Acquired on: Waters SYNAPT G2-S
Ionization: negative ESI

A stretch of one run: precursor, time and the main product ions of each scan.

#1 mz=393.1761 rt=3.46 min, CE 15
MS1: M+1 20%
[
99.0094 32
113.0238 72
115.0054 17
130.9671 23
140.0479 19
143.0474 21
155.1068 17
174.9542 20
178.1232 17
204.0711 19
210.9521 17
218.0631 32
219.0638 89
221.0792 20
221.9674 19
232.8827 24
233.1545 23
252.0706 33
257.1475 25
267.1392 24
268.1370 23
275.0583 19
279.0317 26
332.0747 28
345.0854 19
347.9965 18
349.1994 29
393.1814 100
]

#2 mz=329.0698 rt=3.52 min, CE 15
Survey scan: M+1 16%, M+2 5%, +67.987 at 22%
[
94.0317 7
127.0537 5
172.9000 5
197.0634 6
208.0531 6
223.1072 9
223.1173 5
251.0331 5
251.1319 4
253.0514 100
265.1192 9
316.0944 5
]

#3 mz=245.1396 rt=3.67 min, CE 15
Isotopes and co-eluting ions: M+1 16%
[
79.9558 32
122.0378 54
131.8956 19
133.0492 32
134.0381 42
135.0489 31
135.9140 25
136.9237 20
152.1609 18
157.0862 19
157.1013 26
163.0771 24
164.0470 100
165.0499 33
165.0930 18
167.1814 16
172.8859 18
182.1222 23
185.8668 26
189.0969 36
210.1180 19
233.1535 22
]

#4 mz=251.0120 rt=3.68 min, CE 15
[
79.9550 24
121.0318 28
122.0389 21
124.0164 25
135.0074 59
137.0259 22
138.9837 20
141.0948 29
147.0473 19
147.0812 39
149.0245 100
150.0303 19
151.0072 31
155.1481 26
157.1752 19
161.0529 20
161.0580 27
162.0331 22
163.0389 26
163.0716 30
175.0448 30
177.0550 20
179.0716 18
180.0452 27
183.1355 18
205.0531 37
209.0601 78
212.0354 48
]

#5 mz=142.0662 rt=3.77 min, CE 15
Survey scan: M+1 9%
[
140.0584 4
142.0664 100
]

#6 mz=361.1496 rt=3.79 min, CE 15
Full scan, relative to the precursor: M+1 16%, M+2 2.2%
[
82.0321 54
85.0290 22
87.0082 46
127.0513 23
148.0519 93
154.0938 38
166.1245 31
172.8616 29
173.0652 31
208.0980 26
217.1262 31
219.1231 26
223.0421 100
229.8309 33
237.0781 28
240.0429 33
241.1060 22
246.0035 25
254.0890 39
268.0363 44
269.0406 72
283.0583 53
285.0357 24
301.8562 36
302.1093 25
303.0069 39
319.1886 40
345.3959 25
]

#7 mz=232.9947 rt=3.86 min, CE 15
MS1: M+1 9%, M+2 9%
[
79.9576 90
121.0319 100
144.0530 37
146.9354 59
171.1036 48
173.1084 50
185.0248 73
190.0605 80
216.8610 62
]

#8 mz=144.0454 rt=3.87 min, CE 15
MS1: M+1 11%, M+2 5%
[
136.6977 100
]

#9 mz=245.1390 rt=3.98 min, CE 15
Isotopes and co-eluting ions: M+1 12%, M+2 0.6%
[
109.0319 70
110.0315 67
119.0155 65
132.1099 38
135.0444 58
136.9346 45
137.0238 100
157.8913 43
163.0398 67
164.1035 43
166.8621 40
229.0882 77
245.1401 62
]

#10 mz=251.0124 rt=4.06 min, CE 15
[
59.9690 37
116.9285 31
121.0326 65
122.0352 44
123.0469 56
133.0275 31
135.0455 69
136.0134 58
145.0678 48
147.0400 42
147.0483 52
151.1141 40
162.0304 54
163.0339 42
163.0394 100
164.0420 35
185.1014 46
207.1403 40
211.0834 58
]

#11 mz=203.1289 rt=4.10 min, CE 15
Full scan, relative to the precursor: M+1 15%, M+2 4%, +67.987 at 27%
[
95.0136 26
99.0794 43
99.0838 86
122.0619 53
129.9395 34
175.0711 34
203.1267 100
]

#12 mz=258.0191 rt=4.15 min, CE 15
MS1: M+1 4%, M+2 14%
[
77.0408 38
105.0320 25
109.0294 33
121.0301 42
122.0369 67
132.0258 42
133.0281 27
133.1556 27
136.0173 100
145.0620 60
148.9028 65
149.0235 87
149.9076 35
150.9130 38
152.9840 29
154.1295 27
160.0551 62
171.0542 36
179.0736 31
187.0406 29
195.1025 47
197.0582 35
198.8716 27
202.9544 64
224.0463 36
]

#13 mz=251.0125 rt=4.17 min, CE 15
[
54.9908 39
77.0386 35
92.0285 48
106.0666 72
134.0599 46
135.0437 48
137.0608 68
149.1479 59
158.0370 78
160.9920 48
161.0579 54
161.0883 39
164.0459 39
165.1509 43
179.0024 65
182.9430 35
183.0121 83
195.8870 44
196.0779 54
199.0827 35
201.9962 78
204.0211 50
212.2112 100
219.0133 33
237.2053 41
239.0717 52
243.8653 44
249.1846 37
]

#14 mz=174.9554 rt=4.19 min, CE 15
[
86.9773 19
102.9696 30
133.0663 100
173.0609 47
]

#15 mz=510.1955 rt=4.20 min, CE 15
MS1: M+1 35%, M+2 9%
[
99.0122 34
117.9595 80
126.9853 41
147.0199 50
167.0223 61
200.9848 45
209.0757 70
236.0559 52
291.1473 62
303.1939 36
309.8760 41
313.0704 39
323.0884 39
329.8710 84
332.8261 84
335.1708 46
337.0427 36
347.0981 48
351.0911 43
362.0613 50
384.0493 43
410.2185 68
420.0108 46
431.0388 90
441.0774 39
443.1591 100
443.1934 59
445.1971 70
]

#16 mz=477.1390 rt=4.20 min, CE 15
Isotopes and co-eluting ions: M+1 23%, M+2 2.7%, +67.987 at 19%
[
79.9586 38
112.9911 35
113.0244 55
138.9094 29
142.9631 36
167.0340 48
167.0721 41
190.0062 39
209.0785 61
219.1007 33
222.8157 30
235.0903 32
235.1667 53
261.0158 47
262.9309 29
269.0829 48
275.8571 33
275.8731 36
279.1154 42
282.0193 32
301.0753 45
303.0846 83
344.9866 33
358.8819 44
365.9565 36
411.1244 44
411.1975 100
432.1494 55
]

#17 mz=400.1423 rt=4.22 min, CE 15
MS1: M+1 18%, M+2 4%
[
79.8972 1
79.9577 2
91.0767 1
96.9587 1
108.0228 1
110.0599 1
126.0929 13
129.0352 1
140.0437 1
161.1322 1
164.1086 1
166.1243 3
172.9185 1
182.0397 1
184.1346 5
185.0998 1
192.9897 1
209.0782 1
244.0323 1
247.9516 1
275.0970 1
296.1412 1
302.1529 1
305.1625 1
320.1911 1
326.2141 1
331.1573 1
400.1430 100
]

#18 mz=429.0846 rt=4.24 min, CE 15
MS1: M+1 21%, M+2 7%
[
85.0294 4
113.0239 7
135.0458 4
139.9933 12
167.0172 100
168.0245 68
169.0268 9
170.0200 5
212.0159 14
253.0521 31
254.0587 4
429.0851 16
]

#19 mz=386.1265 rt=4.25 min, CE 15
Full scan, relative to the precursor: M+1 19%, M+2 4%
[
93.0344 13
96.9602 3
110.0614 1
121.0297 29
121.1578 1
122.0321 3
126.0923 10
126.0967 4
134.0268 1
135.0387 1
136.0174 2
149.0497 1
151.0410 3
166.1249 6
167.1262 2
177.0568 2
184.1348 4
185.1382 1
209.0733 1
304.1573 4
306.1667 6
306.1732 10
307.1719 5
343.1162 11
344.1278 1
372.1419 1
386.1270 100
]

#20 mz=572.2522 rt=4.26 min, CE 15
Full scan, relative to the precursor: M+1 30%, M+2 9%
[
96.9605 11
116.9289 1
148.0797 1
151.0397 2
164.1051 1
164.1091 4
166.0245 1
185.0992 1
209.0782 1
256.9391 1
271.0435 1
300.0619 2
332.1964 2
364.1942 1
401.0995 1
420.1766 1
423.0726 1
435.1294 3
436.1308 2
436.8065 1
452.1455 1
496.5165 1
507.1414 2
507.2067 1
526.2408 1
557.0397 1
559.0743 1
572.2518 100
]

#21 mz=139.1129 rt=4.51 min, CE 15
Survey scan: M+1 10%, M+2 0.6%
[
74.2425 88
139.1094 100
]

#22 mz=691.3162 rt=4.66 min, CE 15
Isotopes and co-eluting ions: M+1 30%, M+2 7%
[
85.0298 4
345.1551 100
346.1581 15
347.1605 8
361.1492 4
]

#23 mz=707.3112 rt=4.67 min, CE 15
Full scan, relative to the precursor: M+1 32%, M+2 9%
[
85.0284 47
131.0346 20
200.9857 16
271.1505 16
321.9283 25
322.0963 16
327.0891 21
345.1560 83
347.1667 19
361.1483 100
361.1540 45
362.1561 79
404.0552 19
413.0641 31
413.1482 16
439.9969 16
444.4473 17
453.5172 22
462.1756 24
474.0955 21
475.2003 36
483.7787 21
486.1473 27
495.1505 24
506.0128 28
526.9882 19
572.7122 25
577.0587 18
]

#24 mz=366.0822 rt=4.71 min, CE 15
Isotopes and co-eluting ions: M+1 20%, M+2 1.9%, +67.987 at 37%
[
115.0425 100
116.0504 38
130.9670 14
149.0630 14
159.0318 11
161.9247 11
164.0710 13
172.0379 15
185.8864 10
193.0883 10
210.0897 16
222.8664 13
231.8541 10
232.1038 11
258.2792 10
264.0928 14
266.0304 10
266.0576 13
276.0269 19
277.1258 13
279.0862 13
297.1783 18
298.0466 13
303.8474 12
319.1942 51
320.1935 26
323.0657 18
351.1848 11
]

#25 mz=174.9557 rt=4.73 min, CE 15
[
86.9742 100
]

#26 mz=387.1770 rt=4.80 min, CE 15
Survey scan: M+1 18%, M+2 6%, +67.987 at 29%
[
79.9564 5
137.0215 7
152.0496 5
167.0350 5
180.0424 19
215.0716 5
233.0815 10
235.0984 16
236.1009 5
250.1215 6
275.2018 5
276.2079 6
307.1201 5
319.1911 100
320.1938 27
320.1998 10
387.1796 11
]

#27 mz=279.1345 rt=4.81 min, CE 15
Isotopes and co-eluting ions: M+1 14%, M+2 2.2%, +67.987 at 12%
[
101.0389 17
108.0236 35
108.0456 70
108.9907 14
136.0493 16
158.0369 19
159.0455 12
160.0483 24
164.1078 100
181.0421 10
185.0230 10
187.0101 18
189.0208 12
199.0803 20
207.8593 10
225.8685 11
237.1253 12
243.8327 10
247.8221 19
265.0936 13
276.8790 13
]

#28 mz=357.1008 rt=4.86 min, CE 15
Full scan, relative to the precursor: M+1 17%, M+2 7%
[
79.9556 9
80.9649 6
81.9543 10
99.0098 4
124.0458 5
146.0136 7
163.0760 100
164.0740 7
164.0795 9
165.0834 6
166.0991 7
175.0247 8
185.0109 5
189.0913 8
190.0967 5
193.1412 5
198.8813 7
207.8588 11
233.1556 94
234.1586 12
240.8874 5
277.0559 12
285.8335 4
313.1030 12
357.1004 100
]

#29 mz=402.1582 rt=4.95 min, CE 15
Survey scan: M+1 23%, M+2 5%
[
79.9569 3
110.0987 3
111.0804 2
128.1072 2
152.1068 11
168.1391 10
169.1428 3
170.1194 18
186.1500 44
187.1540 8
342.1125 2
345.1493 2
357.1325 3
402.1596 100
]

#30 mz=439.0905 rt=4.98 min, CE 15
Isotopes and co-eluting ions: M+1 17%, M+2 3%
[
79.9575 8
109.0276 6
122.0376 6
136.0166 20
137.0238 33
138.0268 7
151.0399 5
162.0314 5
163.0416 6
175.0411 9
176.0427 12
190.0600 6
201.0545 5
219.0661 5
279.0623 5
310.1206 6
313.1017 7
328.1258 6
342.1093 20
343.1152 44
344.1148 11
357.1351 21
358.1375 100
359.1136 13
359.1403 29
360.1454 5
439.0855 66
439.0962 36
]
